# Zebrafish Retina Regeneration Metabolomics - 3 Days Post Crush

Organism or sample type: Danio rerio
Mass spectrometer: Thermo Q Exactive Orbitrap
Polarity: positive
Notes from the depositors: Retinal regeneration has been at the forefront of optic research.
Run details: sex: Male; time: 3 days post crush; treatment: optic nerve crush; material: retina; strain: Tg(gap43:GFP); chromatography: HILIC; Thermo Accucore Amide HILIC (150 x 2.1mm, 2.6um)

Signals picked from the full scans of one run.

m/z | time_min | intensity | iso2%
122.097 | 0.10 | 4.6e7 | -
108.081 | 0.13 | 5.0e6 | -
114.092 | 0.17 | 9.5e6 | -
122.097 | 0.18 | 4.7e7 | -
217.107 | 0.18 | 5.8e6 | -
130.159 | 0.18 | 4.7e6 | -
114.092 | 0.25 | 9.8e6 | -
136.112 | 0.31 | 3.7e6 | -
122.097 | 0.32 | 4.5e7 | -
217.107 | 0.34 | 5.9e6 | -
122.097 | 0.38 | 4.7e7 | -
114.092 | 0.38 | 9.7e6 | -
122.097 | 0.41 | 4.6e7 | -
114.092 | 0.43 | 1.1e7 | -
122.097 | 0.45 | 4.6e7 | -
122.097 | 0.57 | 4.6e7 | -
136.112 | 0.57 | 3.7e6 | -
122.097 | 0.60 | 4.5e7 | -
122.097 | 0.66 | 4.5e7 | -
285.221 | 0.66 | 3.1e7 | -
250.118 | 0.66 | 2.4e7 | -
452.321 | 0.66 | 1.2e7 | -
161.096 | 0.66 | 9.7e6 | -
149.023 | 0.66 | 7.3e6 | -
219.195 | 0.66 | 6.0e6 | -
269.226 | 0.66 | 5.2e6 | -
391.284 | 0.66 | 4.0e6 | -
193.159 | 0.66 | 3.8e6 | -
166.086 | 0.67 | 5.1e9 | -
167.090 | 0.67 | 4.9e8 | -
138.055 | 0.67 | 9.4e7 | -
393.286 | 0.67 | 4.4e7 | 2
376.259 | 0.67 | 2.8e7 | 3
399.250 | 0.67 | 2.8e7 | -
541.338 | 0.67 | 9.6e6 | -
245.110 | 0.67 | 6.8e6 | -
181.122 | 0.67 | 4.5e6 | -
373.176 | 0.69 | 2.6e7 | -
217.107 | 0.69 | 2.5e7 | -
285.123 | 0.69 | 2.0e7 | -
207.113 | 0.69 | 7.7e6 | 7
119.085 | 0.69 | 4.7e6 | -
152.071 | 0.69 | 4.3e6 | -
234.133 | 0.69 | 3.8e6 | -
196.097 | 0.69 | 3.6e6 | -
205.079 | 0.71 | 5.0e8 | 4
208.097 | 0.71 | 4.0e8 | 1
162.055 | 0.71 | 1.3e8 | -
415.211 | 0.71 | 6.3e7 | 3
225.123 | 0.71 | 2.7e7 | 3
432.238 | 0.71 | 2.3e7 | 4
180.065 | 0.71 | 1.7e7 | -
166.090 | 0.71 | 1.5e7 | -
164.040 | 0.71 | 9.1e6 | -
219.095 | 0.71 | 8.4e6 | -
194.081 | 0.71 | 7.7e6 | -
299.121 | 0.71 | 7.4e6 | -
331.284 | 0.71 | 4.6e6 | -
355.284 | 0.71 | 4.5e6 | -
182.081 | 0.71 | 4.2e6 | -
220.097 | 0.73 | 9.4e7 | -
163.133 | 0.73 | 2.4e7 | 2
357.300 | 0.73 | 4.0e6 | -
107.071 | 0.73 | 3.9e6 | -
166.086 | 0.74 | 1.3e9 | -
179.064 | 0.74 | 3.9e7 | 5
207.159 | 0.74 | 7.7e6 | -
149.117 | 0.74 | 4.2e6 | -
123.081 | 0.74 | 4.2e6 | -
211.110 | 0.76 | 2.0e7 | -
89.060 | 0.76 | 4.2e6 | -
73.065 | 0.76 | 4.0e6 | -
117.091 | 0.76 | 3.8e6 | -
166.051 | 0.78 | 7.7e6 | -
167.044 | 0.78 | 4.3e6 | -
198.098 | 0.80 | 1.8e9 | -
199.101 | 0.80 | 9.4e7 | -
197.094 | 0.80 | 4.8e7 | -
199.095 | 0.80 | 2.5e7 | -
244.191 | 0.80 | 1.7e7 | -
145.051 | 0.81 | 8.6e7 | 5
146.043 | 0.81 | 6.0e7 | -
226.180 | 0.81 | 2.4e7 | -
145.047 | 0.81 | 1.2e7 | 34
144.050 | 0.81 | 6.3e6 | -
266.172 | 0.81 | 4.5e6 | -
198.093 | 0.83 | 8.7e6 | -
144.045 | 0.83 | 7.7e6 | -
173.107 | 0.85 | 1.7e7 | -
139.058 | 0.85 | 8.1e6 | -
188.074 | 0.87 | 5.7e7 | 5
105.037 | 0.87 | 6.5e6 | -
170.063 | 0.87 | 4.1e6 | -
114.092 | 0.88 | 2.4e7 | -
217.107 | 0.90 | 1.7e7 | -
149.071 | 0.90 | 9.1e6 | -
235.117 | 0.90 | 5.9e6 | -
180.065 | 0.92 | 7.0e7 | -
231.127 | 0.94 | 1.5e7 | -
170.117 | 0.94 | 1.1e7 | -
